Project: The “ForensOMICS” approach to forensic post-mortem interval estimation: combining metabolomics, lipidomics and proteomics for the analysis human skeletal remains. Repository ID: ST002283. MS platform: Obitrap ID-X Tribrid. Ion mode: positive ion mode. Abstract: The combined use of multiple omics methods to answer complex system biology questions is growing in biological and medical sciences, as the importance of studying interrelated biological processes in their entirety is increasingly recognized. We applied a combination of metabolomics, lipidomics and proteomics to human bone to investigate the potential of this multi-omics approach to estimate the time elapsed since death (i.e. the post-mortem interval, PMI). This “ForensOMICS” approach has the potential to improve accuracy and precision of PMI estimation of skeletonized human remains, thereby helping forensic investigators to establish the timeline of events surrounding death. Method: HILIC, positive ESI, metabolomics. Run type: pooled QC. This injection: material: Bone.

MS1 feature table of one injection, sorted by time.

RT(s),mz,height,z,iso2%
328,652.4113,3.4e5,-,-
328,491.3731,3.2e5,-,-
328,728.5880,3.1e5,-,-
328,526.4305,3.1e5,-,-
328,665.4192,3.1e5,2,-
328,797.4953,3.1e5,-,-
328,843.5800,3.1e5,2,-
328,533.7173,3.0e5,3,-
328,599.8813,3.0e5,-,-
328,817.6431,3.0e5,-,-
328,104.4085,2.9e5,-,-
328,533.3408,2.8e5,-,-
328,557.9134,2.8e5,-,-
328,731.4577,2.7e5,-,-
328,753.4701,2.7e5,2,-
328,816.6386,2.7e5,-,-
328,876.6616,2.7e5,-,-
328,901.6225,2.6e5,2,-
328,696.4363,2.6e5,-,-
328,832.6339,2.6e5,-,-
328,563.4023,2.5e5,-,-
328,684.5590,2.5e5,-,-
328,103.8061,2.5e5,-,-
328,819.5103,2.4e5,-,-
328,775.4831,2.4e5,2,-
328,614.4831,2.3e5,-,-
328,599.3793,2.3e5,-,-
328,596.5086,2.3e5,-,-
328,643.9064,2.3e5,-,-
328,582.3698,2.2e5,-,-
328,552.4835,2.2e5,-,-
328,104.4066,2.2e5,-,-
328,471.7952,2.1e5,-,-
328,700.5557,2.0e5,-,-
328,924.1419,2.0e5,-,-
328,841.5229,2.0e5,-,-
328,103.8081,2.0e5,-,-
328,508.6596,2.0e5,-,-
328,429.2451,1.9e5,-,-
328,583.0739,1.9e5,-,-
328,304.2994,1.9e5,-,-
328,788.6106,1.9e5,-,-
328,697.4396,1.9e5,-,-
328,744.5815,1.9e5,-,-
328,349.1834,1.9e5,-,-
328,592.4197,1.8e5,-,-
328,480.4254,1.8e5,-,-
328,482.4053,1.8e5,-,-
328,453.7854,1.8e5,-,-
328,822.0698,1.7e5,-,-
328,611.0538,1.7e5,-,-
328,327.2011,1.7e5,-,-
328,568.4770,1.7e5,-,-
328,622.1034,1.6e5,-,-
328,636.7801,1.6e5,-,-
328,598.0863,1.5e5,-,-
329,426.2350,9.6e4,-,-
330,104.1121,3.2e5,-,-
330,104.0939,3.1e5,-,-
330,364.1592,2.1e5,1,-
330,104.1166,1.0e5,-,-
330,448.2168,7.2e4,-,-
331,105.1037,2.8e5,-,-
331,731.9593,1.4e5,-,-
331,325.1502,8.8e4,-,-
331,338.1431,8.5e4,-,-
331,993.7485,7.7e4,-,-
331,616.9598,7.7e4,-,-
331,740.4629,6.2e4,-,-
331,437.2352,5.2e4,-,-
331,316.1613,5.1e4,-,-
331,478.9747,7.2e4,-,-
331,156.1129,7.0e4,-,-
331,367.1980,6.9e4,-,-
331,299.1346,6.5e4,-,-
331,534.3872,5.8e4,-,-
332,548.3928,2.1e5,-,-
332,173.4599,2.1e5,-,-
332,563.0681,2.1e5,-,-
332,577.7437,1.9e5,3,-
332,552.3519,1.8e5,-,-
332,592.7532,1.7e5,-,-
332,453.7849,1.4e5,-,-
332,596.3777,1.3e5,-,-
332,800.0586,1.1e5,-,-
332,554.0583,1.1e5,-,-
332,508.3252,1.1e5,-,-
332,539.0491,1.1e5,-,-
332,569.0685,9.9e4,-,-
332,342.1771,9.5e4,-,-
332,581.7019,8.6e4,-,-
332,892.5431,7.4e4,-,-
332,663.4534,7.2e4,-,-
332,114.0911,6.9e4,-,-
332,468.3894,6.7e4,-,-
332,492.8167,6.2e4,-,-
332,523.3351,9.1e4,-,-
333,597.7508,5.3e4,-,-
333,146.0809,1.4e5,-,-
333,217.0816,5.2e4,-,-
334,308.1214,6.0e4,-,-
335,160.1330,1.0e5,-,-
335,171.1238,5.0e4,-,-
336,309.1166,7.2e4,-,-
336,126.0547,2.7e5,-,-
337,110.0710,6.4e4,-,-
339,173.4587,1.0e5,-,-
339,214.1183,5.4e4,-,-
339,194.1173,1.5e5,-,-
339,104.1098,7.4e4,-,-
339,258.2061,6.8e4,-,-
339,394.3523,6.7e4,-,-
339,238.0796,6.3e4,-,-
341,128.0815,6.5e4,-,-
342,568.7344,6.6e4,-,-
342,227.1500,6.1e4,-,-
343,128.0816,8.3e4,-,-
343,125.0708,7.5e4,-,-
343,611.3874,6.7e4,-,-
343,498.2673,5.4e4,-,-
344,368.1932,1.9e5,1,-
345,390.1752,1.3e5,-,-
345,858.6012,7.1e4,-,-
345,426.2463,6.0e4,-,-
346,137.0456,2.9e5,-,-
346,275.0747,1.1e5,-,-
347,194.1285,1.0e5,-,-
347,157.1081,6.5e4,-,-
347,190.1183,6.4e4,-,-
348,126.0547,4.0e5,-,-
348,146.1173,1.3e5,-,-
348,173.4588,1.2e5,-,-
348,554.0581,1.0e5,-,-
348,464.6336,6.8e4,-,-
348,539.2819,6.3e4,-,-
348,594.9460,6.0e4,-,-
348,582.3706,6.0e4,-,-
348,231.1448,2.1e5,1,-
348,169.0969,1.1e5,-,-
349,158.1173,5.4e4,-,-
349,356.1926,5.1e4,-,-
351,266.1108,5.4e4,-,-
353,711.5043,3.8e5,-,-
353,145.0969,3.8e5,-,-
353,144.9819,2.9e5,-,-
353,202.1799,2.9e5,-,-
353,772.6133,1.6e5,-,-
353,624.4551,1.4e5,-,-
353,734.5205,1.2e5,2,-
353,832.6348,1.2e5,-,-
353,858.0994,1.2e5,2,-
353,879.6113,1.1e5,-,-
353,775.9850,1.0e5,-,-
353,163.1227,1.0e5,-,-
353,721.5061,1.0e5,1,-
353,964.7127,1.0e5,-,-
353,901.6236,8.7e4,2,-
353,116.0816,8.5e4,-,-
353,549.0612,8.4e4,-,-
353,682.9984,8.3e4,-,-
353,660.9854,8.3e4,-,-
353,616.9588,8.2e4,-,-
353,612.5040,8.2e4,-,-
353,305.1566,8.1e4,-,-
353,553.7245,8.1e4,-,-
353,920.6866,7.9e4,-,-
353,423.2752,7.9e4,2,-
353,700.5560,7.5e4,-,-
353,744.5823,7.2e4,-,-
353,117.1384,6.9e4,-,-
353,565.3603,6.9e4,-,-
353,371.2277,6.7e4,-,-
353,524.7082,6.5e4,-,-
353,393.2099,6.5e4,-,-
353,512.4150,6.4e4,-,-
353,436.3998,6.3e4,-,-
353,328.2326,6.3e4,-,-
353,815.0762,6.3e4,-,-
353,636.7795,6.1e4,-,-
353,483.8781,6.1e4,-,-
353,261.1304,6.1e4,-,-
353,372.2595,5.9e4,-,-
353,159.1126,5.7e4,-,-
353,284.2063,5.4e4,-,-
353,102.1275,5.4e4,-,-
353,274.2737,5.3e4,-,-
353,121.9659,5.2e4,-,-
353,651.4554,5.2e4,-,-
353,240.1803,5.1e4,-,-
355,335.1322,3.1e5,1,-
355,313.1502,2.8e5,1,-
355,358.2082,6.1e4,-,-
356,126.0547,3.7e5,-,-
356,792.5621,1.5e5,-,-
356,187.1187,1.5e5,-,-
356,578.4131,1.0e5,-,-
356,822.0711,8.2e4,-,-
356,593.0876,7.7e4,-,-
356,568.3997,7.1e4,-,-
356,905.6952,6.7e4,-,-
